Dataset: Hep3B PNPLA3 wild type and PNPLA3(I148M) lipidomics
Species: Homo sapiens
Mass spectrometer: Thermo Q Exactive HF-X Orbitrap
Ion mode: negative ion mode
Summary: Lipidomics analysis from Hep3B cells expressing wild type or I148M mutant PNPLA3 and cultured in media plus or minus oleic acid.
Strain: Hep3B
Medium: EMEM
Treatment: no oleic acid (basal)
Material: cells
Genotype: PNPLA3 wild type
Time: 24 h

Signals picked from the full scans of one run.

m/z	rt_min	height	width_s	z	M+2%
214.4253	16.21	7.7e4	25	-	-
1026.5633	16.21	4.6e4	6	-	-
1206.8091	16.22	2.6e5	5	1	27
752.6026	16.22	9.4e4	6	-	-
684.6147	16.22	7.1e4	5	-	-
1510.9333	16.22	6.8e4	6	1	-
902.6096	16.22	4.7e4	26	1	-
764.6028	16.24	2.1e5	8	1	11
696.6150	16.24	1.0e5	6	1	-
778.6384	16.24	8.2e4	23	-	-
710.6507	16.25	6.0e4	11	-	-
1171.5964	16.25	4.2e4	19	-	-
1307.8556	16.27	1.5e5	5	1	27
988.6366	16.30	6.0e4	13	-	-
640.5894	16.30	5.7e4	5	-	-
795.5879	16.30	5.5e4	64	-	-
909.6886	16.30	5.1e4	9	-	-
1123.6070	16.30	5.0e4	13	-	-
1056.6251	16.30	3.9e4	16	-	-
927.6717	16.31	1.8e5	19	-	-
868.6881	16.31	1.2e5	6	1	-
830.6743	16.31	1.0e5	6	-	-
704.6203	16.33	2.7e5	5	1	-
894.6213	16.33	2.7e5	12	1	23
642.5598	16.33	8.1e4	10	1	43
314.1121	16.33	5.6e4	69	-	-
874.6655	16.33	5.3e4	13	-	-
242.9943	16.33	4.9e4	19	-	-
797.6552	16.34	3.3e5	16	1	23
772.6089	16.34	2.3e5	4	1	-
1061.6375	16.34	1.4e5	16	1	23
866.5898	16.34	7.2e4	17	1	-
847.6474	16.34	7.2e4	14	1	-
971.6551	16.34	4.7e4	12	1	-
1671.3541	16.34	3.7e4	9	-	-
383.3529	16.34	3.7e4	18	-	-
993.6504	16.36	2.4e5	19	1	-
710.6275	16.36	1.1e5	5	1	-
987.6335	16.36	9.4e4	18	-	-
778.6168	16.36	7.9e4	4	1	-
1129.6240	16.36	7.7e4	17	1	-
1055.6207	16.36	6.0e4	18	-	-
921.6424	16.36	5.5e4	9	-	-
606.5834	16.36	5.0e4	9	-	-
1197.6122	16.36	3.9e4	17	1	-
753.6063	16.36	3.8e4	13	-	-
1034.7367	16.37	1.7e5	8	1	29
928.6770	16.37	6.7e4	17	-	-
634.5777	16.37	4.6e4	5	-	-
749.6043	16.37	4.1e4	5	-	-
1191.5943	16.37	3.9e4	17	-	-
734.5928	16.39	5.9e4	7	-	-
666.6042	16.39	3.7e4	19	-	-
943.7116	16.39	3.6e4	14	-	-
920.6373	16.40	9.5e4	11	-	-
738.5827	16.40	3.6e4	28	-	-
1051.8267	16.42	1.2e5	7	1	30
995.6583	16.42	6.5e4	15	-	-
539.5046	16.42	5.8e4	113	-	-
941.6369	16.42	5.0e4	13	1	-
983.8400	16.43	1.3e5	7	1	24
1221.8196	16.43	8.9e4	10	1	-
850.6331	16.43	7.6e4	8	1	-
812.6203	16.45	5.5e4	10	-	-
1134.7856	16.46	2.3e5	5	1	28
1316.7664	16.46	1.6e5	6	1	34
1197.7847	16.46	5.4e4	4	-	-
1264.7517	16.46	5.1e4	5	-	-
830.6073	16.47	1.7e5	7	1	-
1170.7647	16.47	1.1e5	5	1	57
1384.7540	16.47	7.3e4	5	1	-
1494.9401	16.47	6.3e4	4	1	63
1310.7513	16.47	4.6e4	5	-	-
658.4773	16.47	4.2e4	27	-	-
760.6080	16.49	2.9e5	4	1	-
473.2824	16.49	8.7e4	20	-	-
682.5930	16.49	3.9e4	6	-	-
871.6915	16.50	3.2e5	20	-	-
692.6201	16.50	3.1e5	5	1	15
873.6977	16.50	7.2e4	18	-	-
236.1051	16.50	5.9e4	12	-	-
500.4385	16.50	4.5e4	15	-	-
248.8864	16.50	4.3e4	16	-	-
939.6796	16.50	4.3e4	19	-	-
796.6672	16.52	9.1e4	6	-	-
695.5951	16.52	8.5e4	6	1	-
753.5316	16.52	5.7e4	7	-	-
978.6459	16.52	4.7e4	6	-	-
668.5763	16.53	1.4e5	5	1	32
632.5988	16.53	8.2e4	7	1	-
685.5435	16.53	7.5e4	5	1	-
538.5286	16.53	6.3e4	54	-	-
942.6870	16.53	4.8e4	4	-	-
248.9449	16.53	4.8e4	12	-	-
874.6998	16.55	3.1e5	6	1	20
828.6926	16.55	4.4e4	4	-	-
249.0312	16.55	3.9e4	55	-	-
1291.8615	16.56	1.2e5	8	1	42
898.6995	16.56	6.0e4	6	1	-
1165.7658	16.58	7.8e4	13	-	-
708.6148	16.59	3.9e4	5	-	-
730.5770	16.61	6.4e4	7	1	-
894.6627	16.61	5.4e4	22	-	-
776.6020	16.61	4.0e4	4	-	-
756.5911	16.62	2.5e5	8	1	-
824.6178	16.62	2.3e5	7	1	20
719.5862	16.62	9.4e4	20	1	-
1166.7689	16.62	5.2e4	13	1	-
624.5936	16.65	1.8e5	5	-	-
1097.8595	16.65	4.0e4	35	-	-
848.6163	16.67	2.8e5	7	1	-
796.6291	16.67	2.3e5	5	-	-
734.5925	16.67	1.2e5	5	-	-
214.4212	16.67	7.6e4	8	-	-
472.0818	16.67	3.8e4	31	-	-
728.6409	16.68	1.9e5	5	1	18
666.6034	16.68	1.4e5	6	1	-
830.5927	16.68	6.1e4	68	-	-
1397.8878	16.68	5.6e4	6	-	-
796.5905	16.68	4.2e4	16	-	-
744.6132	16.70	3.1e5	5	-	-
778.6587	16.70	1.1e5	4	-	-
710.6497	16.70	6.9e4	27	-	-
1086.7287	16.70	6.6e4	10	1	-
692.9568	16.70	6.5e4	5	-	-
239.0921	16.70	6.1e4	5	-	-
718.6131	16.70	5.4e4	6	-	-
760.9907	16.70	5.0e4	5	-	-
895.6650	16.70	3.9e4	16	-	-
302.8311	16.70	3.8e4	18	-	-
648.4690	16.70	3.8e4	23	-	-
300.0963	16.71	1.4e5	105	-	-
241.9959	16.71	1.3e5	36	-	-
786.6013	16.71	8.7e4	15	1	-
654.6046	16.71	8.6e4	5	-	-
722.5908	16.71	7.7e4	8	-	-
314.1122	16.71	5.2e4	99	-	-
559.4398	16.71	4.6e4	25	-	-
687.3380	16.71	3.8e4	4	-	-
972.7375	16.73	9.5e4	5	1	-
387.1026	16.73	4.3e4	31	-	-
836.6171	16.74	3.2e5	6	1	22
896.6358	16.74	1.0e5	15	1	-
874.5943	16.74	4.0e4	5	-	-
1194.8086	16.74	3.8e4	5	-	-
1125.8483	16.76	8.3e4	6	1	-
1001.8423	16.76	6.4e4	5	1	54
868.6887	16.76	4.1e4	5	-	-
1044.8568	16.76	4.0e4	21	-	-
706.5795	16.76	3.6e4	5	-	-
940.6702	16.77	1.4e5	6	1	-
1059.8896	16.77	1.2e5	6	1	28
1029.8693	16.77	1.1e5	13	-	-
1049.6367	16.77	6.5e4	14	-	-
915.6707	16.77	6.1e4	16	-	-
732.5920	16.77	5.1e4	10	-	-
720.5901	16.77	4.9e4	5	-	-
826.6774	16.79	1.6e5	5	1	-
991.9022	16.79	1.1e5	6	1	-
862.6583	16.79	6.7e4	4	-	-
858.6265	16.79	5.9e4	22	-	-
1117.6252	16.79	3.8e4	14	-	-
764.6084	16.79	3.6e4	4	-	-
981.6505	16.80	1.2e5	16	-	-
786.6583	16.80	6.8e4	15	-	-
723.5940	16.80	5.6e4	9	1	-
1008.8973	16.80	3.8e4	6	-	-
758.6075	16.82	1.4e5	8	-	-
1182.8092	16.82	9.6e4	6	-	-
778.6388	16.82	6.4e4	19	-	-
950.6905	16.85	1.0e5	6	1	-
779.5626	16.85	3.7e4	15	-	-
914.6664	16.86	1.9e5	19	-	-
785.6528	16.86	1.4e5	18	-	-
982.6543	16.86	8.2e4	16	-	-
752.6412	16.86	5.3e4	5	-	-
640.5804	16.86	5.0e4	4	-	-
265.1478	16.86	4.4e4	15	-	-
975.6327	16.86	3.8e4	14	-	-
666.2865	16.88	4.1e4	5	-	-
874.6556	16.88	3.9e4	6	-	-
741.6519	16.89	1.0e5	6	1	-
348.9540	16.89	5.6e4	30	-	-
850.6329	16.89	5.3e4	6	-	-
698.6312	16.89	4.2e4	9	-	-
718.6360	16.91	3.1e5	6	1	11
786.6247	16.91	2.3e5	6	1	-
809.6389	16.91	9.7e4	8	1	-
728.6426	16.91	5.2e4	15	1	-
708.6091	16.91	4.5e4	7	-	-
1057.7477	16.92	1.2e5	11	1	-
1083.7636	16.92	1.2e5	10	1	-
763.6036	16.94	9.2e4	16	-	-
796.6301	16.94	4.5e4	9	-	-
824.6185	16.95	6.9e4	15	-	-
1017.8377	16.95	3.7e4	30	1	-
826.6331	16.97	3.0e5	8	1	17
782.6107	16.97	6.1e4	34	-	-
748.6075	16.98	3.3e5	5	1	12
680.6199	16.98	2.8e5	5	1	13
1194.8093	16.98	1.4e5	7	1	23
843.5926	16.98	1.2e5	35	-	-
706.6360	16.98	1.1e5	5	1	-
774.6227	16.98	9.5e4	5	1	-
936.6704	17.02	4.6e4	14	-	-
368.9612	17.03	8.0e4	32	-	-
530.3098	17.03	3.6e4	19	-	-
942.6207	17.05	6.8e4	5	-	-
326.1875	17.05	4.1e4	65	-	-
750.5284	17.05	4.0e4	7	-	-
992.6630	17.06	2.9e5	4	1	18
986.6459	17.06	6.2e4	4	-	-
839.6193	17.06	4.9e4	33	1	-
650.5168	17.06	4.5e4	29	-	-
873.6774	17.07	3.2e5	5	1	19
970.6664	17.07	1.4e5	4	1	-
1060.6491	17.07	9.3e4	5	1	-
942.7241	17.07	7.4e4	4	-	-
385.9385	17.07	5.2e4	16	-	-
698.6303	17.09	1.5e5	5	1	-
214.4233	17.09	1.3e5	12	-	-
1411.9031	17.09	1.1e5	6	1	-
339.1998	17.09	1.0e5	350	-	-
771.6395	17.09	8.3e4	6	1	-
983.7318	17.09	6.6e4	14	1	-
582.8805	17.09	5.3e4	36	-	-
229.9055	17.09	4.7e4	50	-	-
760.2264	17.09	4.4e4	5	-	-
743.6326	17.09	4.2e4	20	-	-
229.1442	17.09	3.7e4	25	-	-
766.6178	17.10	2.5e5	6	1	-
473.2821	17.10	1.1e5	7	-	-
496.4817	17.10	9.4e4	87	-	-
778.6105	17.10	8.6e4	5	-	-
1009.7470	17.10	7.7e4	12	-	-
877.6507	17.10	7.3e4	8	-	-
500.4381	17.10	6.4e4	8	-	-
1341.2446	17.10	6.1e4	4	-	-
920.6756	17.10	5.6e4	16	-	-
401.0825	17.10	5.1e4	13	-	-
584.5328	17.10	4.8e4	8	-	-
243.1235	17.10	4.2e4	10	-	-
303.9134	17.10	3.9e4	57	-	-
204.9399	17.12	1.2e5	190	-	-
244.9004	17.12	7.2e4	29	-	-
953.6935	17.12	6.7e4	13	1	-
498.1532	17.12	5.8e4	19	-	-
372.9015	17.12	5.7e4	8	-	-
302.8315	17.12	4.5e4	7	-	-
212.9644	17.12	3.8e4	65	-	-
520.9096	17.14	1.4e5	47	-	-
847.6874	17.14	1.2e5	11	-	-
274.9768	17.14	5.9e4	43	-	-
243.1599	17.14	4.6e4	56	-	-
248.9449	17.14	4.4e4	8	-	-
242.9943	17.15	5.1e4	20	-	-
400.9089	17.15	3.6e4	6	-	-
1224.8173	17.17	4.6e4	5	-	-
536.8837	17.17	3.9e4	13	-	-
781.6077	17.18	1.0e5	20	-	-
861.5938	17.18	4.6e4	42	-	-
848.6935	17.20	3.8e4	8	-	-
762.6007	17.21	1.8e5	6	-	-
736.6117	17.23	2.1e5	6	1	11
696.6071	17.23	6.1e4	5	-	-
723.6259	17.23	5.1e4	7	-	-
697.6108	17.23	4.6e4	5	-	-
668.6202	17.24	2.3e5	6	1	13
821.6484	17.24	4.4e4	23	-	-
210.9687	17.24	3.6e4	8	-	-
918.6189	17.27	2.5e5	5	1	22
888.6702	17.27	2.2e5	24	1	-
986.6072	17.27	7.9e4	5	1	-
658.4775	17.27	4.7e4	18	-	-
812.5849	17.27	4.6e4	87	-	-
766.5392	17.27	3.8e4	31	-	-
872.6382	17.29	1.4e5	23	1	-
914.6861	17.29	1.3e5	20	-	-
695.6379	17.29	6.7e4	5	-	-
1054.5933	17.29	3.7e4	5	-	-
650.5166	17.29	3.6e4	42	-	-
990.6529	17.30	8.9e4	14	-	-
778.6377	17.30	7.2e4	14	-	-
430.0689	17.30	6.0e4	49	-	-
876.6455	17.32	3.3e5	6	1	18
1029.8678	17.32	1.2e5	8	-	-
1674.3817	17.32	8.1e4	9	1	49
1079.6278	17.32	5.4e4	13	-	-
946.7321	17.32	4.9e4	13	-	-
559.4395	17.32	3.9e4	44	-	-
896.6766	17.33	1.6e5	20	-	-
1125.8483	17.33	7.9e4	7	1	-
870.7030	17.33	5.8e4	6	-	-
1059.8897	17.35	2.1e5	5	1	23
1063.6536	17.35	2.0e5	18	-	-
991.9014	17.35	1.9e5	7	1	30
989.6496	17.35	1.5e5	14	-	-
1001.8402	17.35	1.2e5	5	1	61
1057.6362	17.35	1.1e5	12	1	-
1199.6278	17.35	7.5e4	15	1	-
868.6052	17.35	7.4e4	12	-	-
407.1685	17.35	6.9e4	22	-	-
1012.6476	17.35	6.3e4	14	-	-
1125.6224	17.35	6.2e4	17	1	-
1193.6095	17.35	5.2e4	20	-	-
860.1488	17.35	4.6e4	11	-	-
221.1543	17.35	4.4e4	10	-	-
1008.8963	17.35	4.4e4	12	-	-
985.6370	17.35	4.2e4	13	-	-
820.6447	17.36	7.6e4	22	-	-
685.5058	17.36	6.6e4	64	1	-
713.5374	17.36	6.3e4	51	-	-
1041.6582	17.36	5.4e4	14	1	-
859.2321	17.36	5.2e4	14	-	-
1030.8721	17.36	4.5e4	13	-	-
1109.6464	17.36	4.3e4	6	-	-
285.2070	17.36	3.7e4	41	-	-
780.6338	17.38	2.8e5	5	1	-
712.6461	17.38	2.1e5	5	1	-
849.6621	17.38	1.1e5	17	-	-
997.6716	17.38	9.2e4	16	-	-
915.6893	17.38	8.2e4	20	-	-
943.6522	17.38	7.7e4	16	1	-
911.7051	17.38	5.1e4	15	1	-
757.6466	17.38	4.0e4	55	-	-
1742.3676	17.38	3.6e4	7	1	-
297.1618	17.38	3.6e4	23	-	-
1208.8245	17.39	2.7e5	6	1	-
1064.6574	17.39	1.3e5	17	-	-
973.6714	17.39	8.2e4	13	1	-
945.7275	17.39	6.9e4	15	-	-
513.4509	17.39	6.5e4	10	-	-
930.6875	17.39	6.4e4	13	-	-
1011.6400	17.39	5.4e4	17	-	-
852.3918	17.39	5.1e4	12	-	-
867.0853	17.39	3.9e4	17	-	-
1761.4066	17.39	3.7e4	4	-	-
891.6704	17.39	3.7e4	25	-	-
509.4936	17.41	2.9e5	126	1	-
664.6246	17.41	2.0e5	5	1	-
747.6158	17.41	1.7e5	74	-	-
1131.6413	17.41	1.1e5	18	1	23
732.6124	17.41	1.1e5	4	1	-
863.7038	17.41	9.0e4	15	-	-
876.6831	17.41	5.6e4	8	-	-
716.6167	17.41	4.7e4	20	-	-
810.5301	17.41	4.6e4	14	-	-
638.5922	17.41	4.1e4	8	-	-
1147.6144	17.41	3.7e4	12	-	-
897.6794	17.42	8.2e4	18	-	-
964.7006	17.42	4.6e4	13	-	-
639.5923	17.42	3.6e4	23	-	-
634.6140	17.44	2.0e5	7	1	-
710.6283	17.44	8.6e4	5	-	-
669.6241	17.44	8.0e4	5	-	-
917.6496	17.44	6.7e4	13	-	-
1267.6144	17.44	5.2e4	15	-	-
894.6204	17.44	5.1e4	15	-	-
678.5479	17.44	4.7e4	24	-	-
766.6576	17.44	4.0e4	5	-	-
741.5687	17.44	3.9e4	20	-	-
553.5212	17.44	3.7e4	18	-	-
697.6100	17.45	2.3e5	8	1	23
668.6203	17.45	1.1e5	5	-	-
794.5961	17.45	9.2e4	6	1	-
862.6538	17.45	8.8e4	21	-	-
214.4257	17.45	7.1e4	12	-	-
778.6195	17.45	6.3e4	5	-	-
1065.6598	17.45	4.3e4	17	-	-
1378.1082	17.48	1.8e5	6	1	31
312.1719	17.48	5.4e4	117	-	-
777.5486	17.48	3.9e4	20	-	-
1290.1520	17.50	6.2e4	6	1	45
662.6098	17.51	8.9e4	5	1	-
1300.0904	17.51	4.1e4	4	1	77
870.7040	17.54	2.5e5	8	1	18
694.6347	17.54	7.1e4	5	-	-
764.6049	17.54	4.8e4	17	-	-
863.6581	17.54	4.6e4	19	-	-
938.6878	17.56	1.1e5	16	1	34
297.0590	17.57	4.2e4	31	-	-
1039.9024	17.57	3.6e4	4	-	-
678.6406	17.59	2.7e5	5	1	11
1046.7720	17.60	4.2e4	4	-	-
524.5128	17.62	7.5e4	107	-	-
723.6262	17.62	3.9e4	7	-	-
852.6490	17.63	2.7e5	7	1	16
696.6070	17.63	5.7e4	4	-	-
866.6647	17.65	1.0e5	32	-	-
920.6368	17.65	4.4e4	4	-	-
784.6226	17.66	8.5e4	8	1	-
814.6351	17.66	5.1e4	10	-	-
710.6220	17.68	1.3e5	6	1	-
900.7165	17.68	4.6e4	5	-	-
674.6462	17.68	4.4e4	7	-	-
737.6417	17.69	8.9e4	6	1	-
834.6280	17.69	6.1e4	6	1	-
815.6392	17.69	4.3e4	10	-	-
248.9450	17.71	4.4e4	20	-	-
720.6133	17.72	2.5e5	5	1	-
